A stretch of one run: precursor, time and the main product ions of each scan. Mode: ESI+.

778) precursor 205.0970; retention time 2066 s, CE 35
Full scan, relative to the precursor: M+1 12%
```text
picco 188.0705: 999
picco 205.0971: 87
```

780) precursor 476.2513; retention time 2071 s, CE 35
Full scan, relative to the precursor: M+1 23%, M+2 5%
```text
picco 134.8915: 54
picco 134.9166: 45
picco 233.0708: 49
picco 233.1206: 573
picco 251.1314: 983
picco 270.8138: 43
picco 301.9943: 49
picco 302.0368: 42
picco 334.7809: 47
picco 334.8592: 123
picco 371.2794: 43
picco 381.0482: 120
picco 394.9369: 70
picco 395.1736: 824
picco 395.3298: 53
picco 409.6741: 57
picco 409.7360: 56
picco 413.1848: 999
picco 420.8257: 46
picco 454.8084: 47
picco 454.9257: 59
picco 455.1323: 50
```

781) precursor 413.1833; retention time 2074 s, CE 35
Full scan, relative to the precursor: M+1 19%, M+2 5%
```text
picco 128.1379: 612
picco 159.9630: 350
picco 168.0214: 319
picco 184.0332: 374
picco 184.1757: 637
picco 193.0095: 319
picco 204.0138: 347
picco 219.1410: 348
picco 221.0002: 631
picco 227.7840: 340
picco 233.1156: 550
picco 251.1339: 681
picco 263.0634: 443
picco 263.0928: 639
picco 289.7833: 505
picco 325.9641: 365
picco 334.8499: 867
picco 381.0398: 999
picco 409.0838: 420
picco 409.1347: 324
picco 409.2667: 903
picco 409.8345: 444
```

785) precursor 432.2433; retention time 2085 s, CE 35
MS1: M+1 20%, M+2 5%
```text
picco 253.1642: 999
picco 254.1677: 121
```

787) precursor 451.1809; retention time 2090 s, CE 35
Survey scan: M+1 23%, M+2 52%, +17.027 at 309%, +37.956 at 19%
```text
picco 118.1286: 237
picco 118.1315: 351
picco 133.8817: 356
picco 166.9873: 395
picco 189.1442: 376
picco 192.0231: 300
picco 224.7630: 238
picco 224.8249: 274
picco 224.8449: 326
picco 254.1802: 257
picco 284.8569: 315
picco 315.7277: 571
picco 334.8610: 690
picco 378.1752: 239
picco 381.0521: 999
picco 393.3767: 273
picco 393.4412: 356
picco 424.8648: 267
picco 425.0120: 539
picco 425.1441: 310
picco 442.1269: 370
picco 442.1590: 336
```

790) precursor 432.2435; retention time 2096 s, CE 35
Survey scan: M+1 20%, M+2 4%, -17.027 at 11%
```text
picco 253.1643: 999
picco 254.1677: 260
```

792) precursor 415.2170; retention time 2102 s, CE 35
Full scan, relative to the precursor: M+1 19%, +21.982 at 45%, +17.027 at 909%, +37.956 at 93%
```text
picco 116.0938: 243
picco 120.8993: 224
picco 120.9171: 280
picco 208.1530: 544
picco 256.9745: 443
picco 261.9107: 262
picco 275.2183: 391
picco 276.1334: 260
picco 301.6739: 505
picco 319.9238: 547
picco 327.8420: 229
picco 327.8747: 295
picco 344.3372: 238
picco 353.1586: 216
picco 353.3154: 223
picco 394.2204: 330
picco 405.1220: 252
picco 409.2631: 999
```

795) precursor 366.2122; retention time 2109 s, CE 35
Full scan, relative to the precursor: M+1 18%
```text
picco 93.8590: 107
picco 110.1488: 90
picco 119.9117: 92
picco 216.0171: 129
picco 216.0498: 85
picco 216.0695: 104
picco 225.8381: 127
picco 225.8503: 112
picco 245.8653: 89
picco 245.9647: 89
picco 289.3264: 99
picco 313.1113: 85
picco 313.1650: 999
```

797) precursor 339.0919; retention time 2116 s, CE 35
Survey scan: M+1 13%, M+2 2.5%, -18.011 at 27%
```text
picco 85.0949: 168
picco 95.8893: 164
picco 114.0954: 191
picco 134.9523: 182
picco 168.0343: 152
picco 177.0548: 472
picco 212.7504: 121
picco 214.0712: 999
picco 276.2585: 353
picco 289.0813: 325
picco 289.1109: 144
picco 289.8236: 244
picco 296.3291: 136
picco 296.3654: 158
picco 308.8614: 176
picco 308.9240: 140
picco 315.7232: 313
picco 321.0981: 422
picco 322.0246: 190
picco 334.8466: 171
picco 334.8674: 199
```

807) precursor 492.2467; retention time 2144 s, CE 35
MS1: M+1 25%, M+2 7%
```text
picco 209.8865: 160
picco 243.9350: 169
picco 252.8464: 170
picco 277.0226: 194
picco 277.1459: 899
picco 295.1567: 774
picco 315.7211: 362
picco 334.8551: 222
picco 381.0367: 517
picco 390.9868: 166
picco 391.0805: 153
picco 391.1708: 184
picco 409.2633: 643
picco 418.3538: 184
picco 427.1694: 146
picco 433.3606: 164
picco 433.3898: 165
picco 439.1098: 143
picco 439.1978: 999
picco 457.0396: 147
picco 457.2105: 749
picco 480.4232: 366
```

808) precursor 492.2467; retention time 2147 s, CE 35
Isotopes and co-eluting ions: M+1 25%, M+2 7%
```text
picco 154.8535: 244
picco 173.8893: 207
picco 174.8925: 308
picco 178.1015: 144
picco 207.9776: 179
picco 208.8312: 135
picco 321.0652: 134
picco 321.3000: 149
picco 334.8480: 528
picco 380.9369: 149
picco 381.0321: 493
picco 397.6574: 185
picco 409.0429: 181
picco 409.2196: 139
picco 409.2596: 600
picco 466.8154: 165
picco 466.8990: 132
picco 480.3014: 213
picco 480.4326: 999
```

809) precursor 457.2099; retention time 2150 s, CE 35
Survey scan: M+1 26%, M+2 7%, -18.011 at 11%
```text
picco 123.1620: 347
picco 156.1185: 308
picco 156.1286: 289
picco 156.1507: 257
picco 165.0220: 264
picco 165.0694: 314
picco 172.0705: 331
picco 172.0796: 282
picco 177.9727: 265
picco 177.9912: 298
picco 209.8454: 434
picco 278.0060: 444
picco 278.0316: 333
picco 278.0718: 361
picco 298.6921: 352
picco 305.6946: 325
picco 305.7974: 400
picco 364.3770: 316
picco 364.4322: 412
picco 377.0226: 493
picco 409.2741: 999
picco 425.0122: 998
```

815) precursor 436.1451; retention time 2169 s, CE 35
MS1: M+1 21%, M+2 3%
```text
picco 120.9988: 221
picco 123.9084: 198
picco 191.7683: 280
picco 218.1587: 194
picco 218.2062: 250
picco 279.7042: 261
picco 283.2681: 196
picco 311.3680: 219
picco 314.9052: 208
picco 315.0839: 216
picco 315.7254: 492
picco 332.2544: 290
picco 337.0356: 389
picco 381.0461: 451
picco 390.8911: 211
picco 391.0331: 239
picco 409.2749: 999
picco 412.2743: 419
picco 417.2469: 218
picco 417.3500: 228
picco 417.4024: 192
picco 425.0093: 475
```

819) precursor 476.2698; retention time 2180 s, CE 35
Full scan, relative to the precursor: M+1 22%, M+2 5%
```text
picco 297.1904: 999
picco 298.1938: 79
```

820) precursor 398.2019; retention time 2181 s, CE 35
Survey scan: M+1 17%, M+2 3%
```text
picco 96.0859: 710
picco 97.0240: 673
picco 122.0532: 338
picco 122.0616: 696
picco 122.0665: 428
picco 130.9232: 322
picco 130.9361: 316
picco 144.8892: 462
picco 188.0013: 373
picco 258.9243: 525
picco 264.2347: 418
picco 274.7584: 457
picco 276.1578: 321
picco 276.2415: 700
picco 276.2634: 382
picco 279.0662: 311
picco 280.2444: 629
picco 289.7334: 339
picco 289.7508: 320
picco 334.8406: 999
picco 334.8631: 759
picco 395.7419: 360
```

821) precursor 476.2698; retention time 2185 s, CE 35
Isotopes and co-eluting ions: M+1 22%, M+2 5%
```text
picco 297.1905: 999
picco 298.1938: 278
```

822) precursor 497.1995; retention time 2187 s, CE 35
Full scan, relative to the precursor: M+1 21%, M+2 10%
```text
picco 147.1763: 62
picco 156.8114: 57
picco 156.8330: 55
picco 183.0589: 121
picco 250.7202: 62
picco 250.7456: 60
picco 254.0069: 70
picco 254.0296: 69
picco 302.0086: 127
picco 334.8598: 189
picco 335.1465: 999
picco 342.7996: 73
picco 342.8508: 68
picco 381.0464: 134
picco 383.0161: 88
picco 383.1059: 105
picco 389.8587: 58
picco 389.9035: 67
picco 390.0235: 76
```

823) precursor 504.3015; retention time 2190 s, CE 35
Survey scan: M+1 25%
```text
picco 297.1909: 999
```

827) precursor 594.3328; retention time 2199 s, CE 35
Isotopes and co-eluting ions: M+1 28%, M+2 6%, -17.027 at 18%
```text
picco 415.2545: 999
```

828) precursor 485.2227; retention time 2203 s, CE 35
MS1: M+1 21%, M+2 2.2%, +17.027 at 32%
```text
picco 120.9018: 206
picco 120.9063: 186
picco 184.0147: 211
picco 184.0286: 198
picco 215.8712: 217
picco 272.3352: 184
picco 290.8252: 241
picco 298.6892: 250
picco 305.9415: 202
picco 307.9391: 308
picco 312.1717: 310
picco 356.2198: 386
picco 381.0392: 513
picco 394.6627: 252
picco 394.7126: 208
picco 409.2642: 682
picco 419.4917: 191
picco 424.9829: 209
picco 425.0187: 257
picco 462.7616: 248
picco 467.0201: 175
picco 480.4352: 999
```

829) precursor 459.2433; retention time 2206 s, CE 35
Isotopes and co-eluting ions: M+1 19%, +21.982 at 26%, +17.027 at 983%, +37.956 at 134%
```text
picco 147.0777: 353
picco 164.8089: 322
picco 205.0245: 369
picco 208.9818: 488
picco 209.0141: 325
picco 211.9843: 290
picco 212.0618: 410
picco 221.9523: 497
picco 222.0259: 531
picco 263.1057: 759
picco 275.0741: 346
picco 327.9609: 429
picco 328.3547: 381
picco 331.7873: 338
picco 331.8954: 394
picco 337.7645: 401
picco 368.3416: 652
picco 381.0468: 999
picco 389.7307: 347
picco 425.0160: 777
picco 442.1481: 447
picco 446.3961: 494
```

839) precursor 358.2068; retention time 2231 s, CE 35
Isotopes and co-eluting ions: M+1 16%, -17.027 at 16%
```text
picco 341.1802: 999
```

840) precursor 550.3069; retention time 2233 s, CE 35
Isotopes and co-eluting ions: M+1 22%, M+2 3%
```text
picco 297.1915: 52
picco 371.2280: 999
```

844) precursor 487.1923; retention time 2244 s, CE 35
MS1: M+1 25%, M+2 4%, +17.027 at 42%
```text
picco 168.8345: 227
picco 192.9985: 162
picco 193.0454: 170
picco 233.0000: 199
picco 269.3310: 175
picco 306.2029: 213
picco 339.7005: 175
picco 341.0679: 231
picco 341.0876: 205
picco 341.1797: 833
picco 342.1831: 616
picco 375.6628: 162
picco 375.7136: 162
picco 375.7729: 165
picco 420.0587: 290
picco 441.8363: 159
picco 441.9581: 156
picco 442.0094: 481
picco 463.2874: 178
picco 476.9838: 240
picco 480.2241: 163
picco 480.4430: 999
```

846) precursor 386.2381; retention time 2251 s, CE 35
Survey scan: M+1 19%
```text
picco 323.1708: 58
picco 341.1806: 999
```

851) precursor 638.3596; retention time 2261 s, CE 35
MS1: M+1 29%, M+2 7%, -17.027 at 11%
```text
picco 459.2808: 999
picco 480.4522: 53
```

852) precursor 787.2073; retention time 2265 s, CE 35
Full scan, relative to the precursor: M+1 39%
```text
picco 287.0551: 999
picco 288.0587: 44
```

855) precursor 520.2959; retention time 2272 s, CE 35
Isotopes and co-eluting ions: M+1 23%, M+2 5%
```text
picco 341.2166: 999
picco 342.2202: 176
```

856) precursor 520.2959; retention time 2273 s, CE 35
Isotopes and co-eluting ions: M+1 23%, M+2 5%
```text
picco 341.2166: 999
picco 342.2202: 330
```

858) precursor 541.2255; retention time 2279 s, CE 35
```text
picco 150.9174: 44
picco 150.9322: 45
picco 150.9388: 42
picco 157.8733: 82
picco 178.2031: 54
picco 333.0804: 41
picco 333.1448: 856
picco 341.8333: 44
picco 341.9122: 45
picco 343.0209: 60
picco 379.1732: 999
picco 381.0295: 155
picco 395.3557: 71
picco 419.8948: 62
picco 419.9492: 44
picco 440.4260: 56
picco 449.7531: 57
picco 449.8021: 45
picco 480.4247: 140
picco 502.2655: 124
```

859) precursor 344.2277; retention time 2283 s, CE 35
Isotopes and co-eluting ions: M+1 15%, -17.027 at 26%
```text
picco 327.2014: 999
```

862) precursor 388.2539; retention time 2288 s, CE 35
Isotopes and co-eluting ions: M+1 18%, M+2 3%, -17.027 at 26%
```text
picco 371.2268: 999
```

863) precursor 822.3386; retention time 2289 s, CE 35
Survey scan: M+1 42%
```text
picco 223.9336: 194
picco 235.1082: 192
picco 282.3322: 185
picco 287.0465: 157
picco 293.9930: 187
picco 307.7783: 180
picco 315.7161: 465
picco 334.8496: 412
picco 409.2603: 476
picco 424.2981: 218
picco 462.4036: 216
picco 462.7508: 261
picco 462.8971: 170
picco 480.4366: 999
picco 549.2953: 199
picco 649.6206: 257
picco 650.8260: 190
picco 666.7032: 224
picco 666.8674: 237
picco 690.4455: 160
picco 697.6353: 239
picco 784.2697: 180
```

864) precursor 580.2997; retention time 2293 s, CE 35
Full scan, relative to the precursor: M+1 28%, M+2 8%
```text
picco 365.1994: 999
picco 527.2533: 274
```

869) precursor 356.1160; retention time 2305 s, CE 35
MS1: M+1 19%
```text
picco 85.0885: 422
picco 104.9064: 325
picco 104.9088: 336
picco 112.0458: 379
picco 145.8382: 585
picco 147.1054: 518
picco 185.2097: 324
picco 196.1397: 537
picco 247.7250: 349
picco 247.7456: 353
picco 247.7542: 375
picco 247.7877: 351
picco 247.8081: 352
picco 264.8304: 536
picco 310.6808: 408
picco 334.8513: 999
```

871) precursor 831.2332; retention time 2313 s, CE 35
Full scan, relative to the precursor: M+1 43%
```text
picco 253.9342: 56
picco 255.2748: 46
picco 263.7585: 46
picco 286.0484: 88
picco 301.0709: 999
picco 302.0743: 658
picco 409.1362: 44
picco 423.3311: 40
picco 480.4428: 174
picco 733.8757: 46
```

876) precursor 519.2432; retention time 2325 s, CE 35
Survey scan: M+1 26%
```text
picco 133.0589: 512
picco 156.0009: 346
picco 207.9095: 424
picco 247.1840: 350
picco 252.0046: 399
picco 255.0638: 379
picco 255.1048: 327
picco 280.9751: 429
picco 281.0312: 336
picco 293.0572: 371
picco 315.7124: 346
picco 315.8347: 437
picco 356.2221: 708
picco 381.0425: 954
picco 409.2724: 762
picco 438.2672: 642
picco 460.4171: 783
picco 460.8069: 409
picco 480.4609: 999
picco 483.3655: 369
picco 483.4907: 366
picco 495.2592: 340
```

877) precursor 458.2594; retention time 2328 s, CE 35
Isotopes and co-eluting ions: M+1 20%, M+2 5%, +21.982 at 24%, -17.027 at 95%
```text
picco 128.9865: 474
picco 163.9221: 252
picco 185.1374: 225
picco 220.2470: 299
picco 244.9719: 262
picco 263.1023: 233
picco 294.0797: 249
picco 294.1693: 231
picco 334.8611: 744
picco 335.9550: 246
picco 345.3094: 461
picco 364.2747: 320
picco 368.9944: 299
picco 385.2074: 999
picco 414.1886: 511
picco 414.2032: 519
picco 418.6626: 511
picco 425.0114: 491
picco 456.4676: 227
picco 456.5282: 339
```

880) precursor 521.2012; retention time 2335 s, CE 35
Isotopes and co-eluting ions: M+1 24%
```text
picco 148.8747: 96
picco 148.8884: 96
picco 148.9964: 125
picco 164.0678: 100
picco 252.8629: 97
picco 252.9047: 97
picco 324.0823: 152
picco 324.1285: 136
picco 334.8691: 258
picco 334.9289: 109
picco 341.0852: 93
picco 341.1360: 185
picco 341.2173: 488
picco 370.9299: 130
picco 371.1150: 254
picco 371.2278: 999
picco 372.2320: 564
picco 381.0592: 350
picco 394.6642: 252
picco 433.3542: 175
picco 433.3951: 123
picco 433.4798: 107
```

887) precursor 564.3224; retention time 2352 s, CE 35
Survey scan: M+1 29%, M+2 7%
```text
picco 385.2430: 999
picco 386.2462: 84
```

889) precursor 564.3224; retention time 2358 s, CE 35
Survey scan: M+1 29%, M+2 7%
```text
picco 385.2438: 999
picco 386.2471: 55
```

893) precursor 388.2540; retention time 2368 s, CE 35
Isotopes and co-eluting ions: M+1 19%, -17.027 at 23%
```text
picco 297.1907: 70
picco 371.2273: 999
```

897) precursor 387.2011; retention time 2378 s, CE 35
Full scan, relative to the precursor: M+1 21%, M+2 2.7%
```text
picco 104.8535: 360
picco 112.1109: 411
picco 112.1138: 313
picco 140.1420: 470
picco 140.1457: 314
picco 140.1524: 312
picco 140.1593: 450
picco 181.1650: 370
picco 181.1897: 583
picco 200.8210: 366
picco 202.2057: 382
picco 202.2232: 310
picco 249.1663: 461
picco 278.7093: 320
picco 286.8406: 466
picco 286.8921: 360
picco 302.2218: 440
picco 334.7507: 384
picco 334.8573: 999
picco 360.3197: 334
picco 372.0554: 613
picco 372.1278: 417
```

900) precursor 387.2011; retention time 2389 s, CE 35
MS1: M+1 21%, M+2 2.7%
```text
picco 167.1068: 424
picco 170.8459: 330
picco 190.2427: 286
picco 208.7748: 240
picco 208.7932: 242
picco 211.0359: 307
picco 230.9101: 387
picco 249.9922: 240
picco 284.3575: 255
picco 336.3147: 260
picco 336.4151: 269
picco 364.8488: 447
picco 364.9174: 322
picco 377.1743: 393
picco 377.2573: 258
picco 381.0582: 999
```

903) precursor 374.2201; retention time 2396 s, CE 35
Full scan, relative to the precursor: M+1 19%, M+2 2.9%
```text
picco 117.9149: 461
picco 149.1208: 565
picco 151.9847: 533
picco 156.1090: 635
picco 169.0820: 662
picco 169.1056: 564
picco 169.1103: 559
picco 282.1394: 500
picco 294.9967: 463
picco 295.0264: 433
picco 302.1013: 947
picco 328.2357: 602
picco 328.3096: 545
picco 338.9880: 451
picco 339.0943: 865
picco 368.3466: 999
picco 368.4196: 467
```

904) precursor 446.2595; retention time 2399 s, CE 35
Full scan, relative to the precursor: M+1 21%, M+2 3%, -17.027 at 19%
```text
picco 429.2325: 999
```

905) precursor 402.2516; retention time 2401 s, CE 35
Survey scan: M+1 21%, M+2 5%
```text
picco 321.1725: 999
picco 339.1827: 64
```

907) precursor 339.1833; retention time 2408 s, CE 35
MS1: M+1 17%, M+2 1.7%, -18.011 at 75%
```text
picco 117.8811: 59
picco 152.9518: 51
picco 168.1929: 49
picco 171.0808: 93
picco 177.0265: 42
picco 177.0547: 122
picco 187.0758: 107
picco 199.0754: 202
picco 217.0860: 700
picco 218.0944: 140
picco 231.0481: 70
picco 235.0968: 126
picco 249.0580: 379
picco 257.0283: 44
picco 257.0633: 85
picco 257.0951: 46
picco 275.0738: 393
picco 279.0687: 755
picco 293.0845: 234
picco 298.6999: 43
picco 321.0796: 999
picco 321.2202: 50
```

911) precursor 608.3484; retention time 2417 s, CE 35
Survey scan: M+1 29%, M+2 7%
```text
picco 226.2600: 43
picco 429.2704: 356
picco 430.2734: 999
picco 480.4552: 128
```

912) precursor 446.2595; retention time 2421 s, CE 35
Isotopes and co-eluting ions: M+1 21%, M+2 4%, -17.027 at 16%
```text
picco 141.9768: 126
picco 184.0662: 113
picco 184.0815: 101
picco 215.8478: 100
picco 217.8195: 104
picco 220.8480: 122
picco 285.0785: 109
picco 289.9546: 123
picco 300.6805: 112
picco 315.7301: 248
picco 334.8626: 267
picco 348.3628: 100
picco 356.1132: 109
picco 356.3767: 103
picco 381.0423: 239
picco 381.1453: 345
picco 406.1225: 196
picco 412.3147: 123
picco 430.0628: 104
picco 430.2368: 999
picco 430.3106: 103
picco 441.9185: 113
```

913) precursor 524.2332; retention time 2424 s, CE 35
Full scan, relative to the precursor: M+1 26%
```text
picco 155.0554: 280
picco 179.2227: 232
picco 210.9004: 257
picco 214.1429: 263
picco 214.1779: 327
picco 262.7340: 318
picco 272.8374: 233
picco 278.8032: 369
picco 295.7583: 240
picco 315.7224: 637
picco 315.7476: 257
picco 359.1075: 326
picco 374.6631: 430
picco 446.8853: 332
picco 447.0524: 270
picco 451.6816: 269
picco 468.2283: 275
picco 471.2925: 309
picco 480.4437: 970
picco 494.9606: 329
picco 502.1502: 286
picco 502.2833: 999
```

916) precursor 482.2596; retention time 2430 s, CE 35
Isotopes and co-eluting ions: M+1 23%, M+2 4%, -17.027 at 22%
```text
picco 140.1584: 664
picco 148.8609: 284
picco 161.9947: 330
picco 170.8333: 348
picco 170.8493: 350
picco 212.9909: 331
picco 212.9975: 340
picco 223.2000: 295
picco 254.0789: 375
picco 334.8133: 342
picco 334.8533: 906
picco 356.8748: 545
picco 365.8246: 432
picco 365.9372: 466
picco 365.9838: 386
picco 381.0431: 999
picco 425.0091: 465
picco 425.0622: 340
picco 437.0769: 505
picco 438.8862: 328
```

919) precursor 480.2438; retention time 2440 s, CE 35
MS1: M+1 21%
```text
picco 121.8759: 369
picco 136.8442: 372
picco 158.9830: 342
picco 158.9943: 339
picco 176.0926: 348
picco 212.8587: 335
picco 212.8681: 354
picco 250.9051: 418
picco 250.9460: 340
picco 251.1401: 479
picco 251.1664: 315
picco 251.1984: 396
picco 256.1456: 359
picco 285.3477: 354
picco 357.0088: 507
picco 366.1999: 999
picco 409.2759: 517
picco 437.0760: 381
picco 438.1714: 372
picco 453.2558: 351
picco 453.3209: 490
picco 455.3336: 664
```

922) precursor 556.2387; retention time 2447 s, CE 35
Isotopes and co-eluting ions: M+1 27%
```text
picco 154.9803: 280
picco 162.8398: 398
picco 246.1979: 211
picco 265.2812: 263
picco 265.7509: 208
picco 312.9541: 203
picco 313.0046: 211
picco 315.7021: 297
picco 315.7292: 277
picco 334.7514: 220
picco 334.8638: 439
picco 395.3153: 205
picco 409.2652: 260
picco 409.4230: 246
picco 446.7195: 371
picco 446.7406: 393
picco 475.4198: 226
picco 475.5207: 212
picco 480.4629: 999
picco 502.2899: 611
picco 502.3802: 220
picco 526.1328: 223
```

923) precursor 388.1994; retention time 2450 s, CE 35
```text
picco 98.9192: 411
picco 136.9178: 999
picco 192.9451: 661
picco 197.9258: 903
picco 206.1134: 510
picco 206.1584: 404
picco 236.2868: 383
picco 244.0684: 770
picco 244.1134: 485
picco 244.1373: 378
picco 261.1460: 374
picco 261.1763: 465
picco 275.1182: 619
picco 305.6746: 497
picco 334.8657: 445
picco 350.0617: 427
picco 350.1146: 522
picco 369.9531: 563
picco 371.2221: 659
picco 372.9911: 869
picco 373.3416: 450
picco 381.0393: 380
```

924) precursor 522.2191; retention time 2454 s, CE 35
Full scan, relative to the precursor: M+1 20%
```text
picco 142.9910: 214
picco 146.8313: 172
picco 146.8597: 162
picco 151.0621: 159
picco 201.8104: 181
picco 201.8752: 186
picco 247.9285: 151
picco 259.9360: 201
picco 296.0641: 162
picco 296.1882: 151
picco 302.1305: 172
picco 325.1133: 417
picco 334.8263: 164
picco 334.8562: 252
picco 334.8717: 338
picco 343.1391: 492
picco 381.0465: 259
picco 394.6614: 236
picco 434.9565: 162
picco 480.4599: 999
picco 512.1552: 185
picco 518.6225: 175
```

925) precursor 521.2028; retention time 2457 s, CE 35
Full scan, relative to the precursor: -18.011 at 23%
```text
picco 145.9488: 176
picco 164.1342: 163
picco 168.1046: 304
picco 228.0773: 229
picco 228.1112: 150
picco 228.1333: 158
picco 233.1884: 253
picco 234.0503: 152
picco 239.7520: 170
picco 242.1337: 168
picco 344.7795: 162
picco 344.8102: 153
picco 362.6956: 254
picco 365.9801: 160
picco 366.1146: 192
picco 381.0592: 223
picco 425.0208: 193
picco 459.7877: 196
picco 460.4434: 376
picco 467.8668: 156
picco 480.4528: 999
picco 502.2965: 500
```

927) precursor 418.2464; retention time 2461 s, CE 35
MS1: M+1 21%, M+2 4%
```text
picco 108.8752: 955
picco 127.9363: 606
picco 138.9862: 460
picco 157.0072: 524
picco 173.7872: 830
picco 177.1095: 630
picco 186.0650: 470
picco 186.0903: 544
picco 186.1090: 521
picco 194.9768: 546
picco 201.7653: 485
picco 215.9737: 826
picco 240.2160: 882
picco 276.8048: 996
picco 289.6841: 590
picco 290.7866: 999
picco 315.6832: 452
picco 315.7079: 828
picco 342.3332: 535
picco 342.3896: 488
picco 368.8830: 788
picco 368.9550: 476
```

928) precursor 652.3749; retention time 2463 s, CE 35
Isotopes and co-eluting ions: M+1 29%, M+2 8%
```text
picco 473.2949: 999
picco 474.2988: 138
```

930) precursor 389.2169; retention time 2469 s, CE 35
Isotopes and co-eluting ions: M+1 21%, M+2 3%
```text
picco 98.0512: 208
picco 103.9869: 203
picco 138.9060: 227
picco 138.9130: 207
picco 152.1939: 233
picco 172.8011: 293
picco 206.9950: 241
picco 209.0708: 253
picco 223.9668: 237
picco 227.1129: 251
picco 227.1257: 999
picco 263.0768: 286
picco 315.7215: 265
picco 315.7748: 237
picco 330.6539: 243
picco 339.0980: 751
picco 339.3526: 252
picco 339.4175: 260
picco 360.8995: 232
picco 367.8671: 233
picco 367.9448: 239
picco 381.0458: 375
```

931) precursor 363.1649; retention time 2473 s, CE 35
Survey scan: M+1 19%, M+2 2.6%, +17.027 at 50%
```text
picco 89.8990: 297
picco 93.0943: 285
picco 93.0995: 252
picco 97.9047: 246
picco 137.1576: 304
picco 137.1682: 265
picco 160.1258: 355
picco 160.1433: 290
picco 161.1762: 322
picco 193.2223: 252
picco 193.2483: 248
picco 196.7844: 539
picco 229.9348: 350
picco 286.3120: 475
picco 291.7331: 269
picco 291.7563: 245
picco 334.8604: 999
picco 348.6610: 312
```

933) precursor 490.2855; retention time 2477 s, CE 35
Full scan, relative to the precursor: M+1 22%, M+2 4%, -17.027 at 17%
```text
picco 191.0909: 41
picco 367.1951: 48
picco 455.2500: 62
picco 473.2589: 999
```

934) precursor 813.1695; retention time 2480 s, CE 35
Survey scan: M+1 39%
```text
picco 251.1479: 162
picco 271.0602: 524
picco 314.3656: 78
picco 316.8521: 83
picco 333.2037: 91
picco 334.8602: 198
picco 381.0509: 225
picco 433.1129: 561
picco 454.7351: 109
picco 465.6835: 82
picco 465.8712: 82
picco 502.0430: 87
picco 565.1155: 502
picco 636.0530: 76
picco 681.1691: 999
picco 681.4699: 79
picco 684.1308: 85
picco 730.9773: 87
picco 736.6855: 417
picco 787.1022: 87
picco 796.0928: 74
picco 796.4277: 94
```

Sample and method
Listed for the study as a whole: Petroselinum crispum, blank sample
Mass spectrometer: LTQ-FT (Thermo Fisher Scientific)
Sample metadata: cultivar: Paramount; treatment: greenhouse grown; organism: Petroselinum crispum; tissue: shoot
Data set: LC-MS analysis of parsley
Accession: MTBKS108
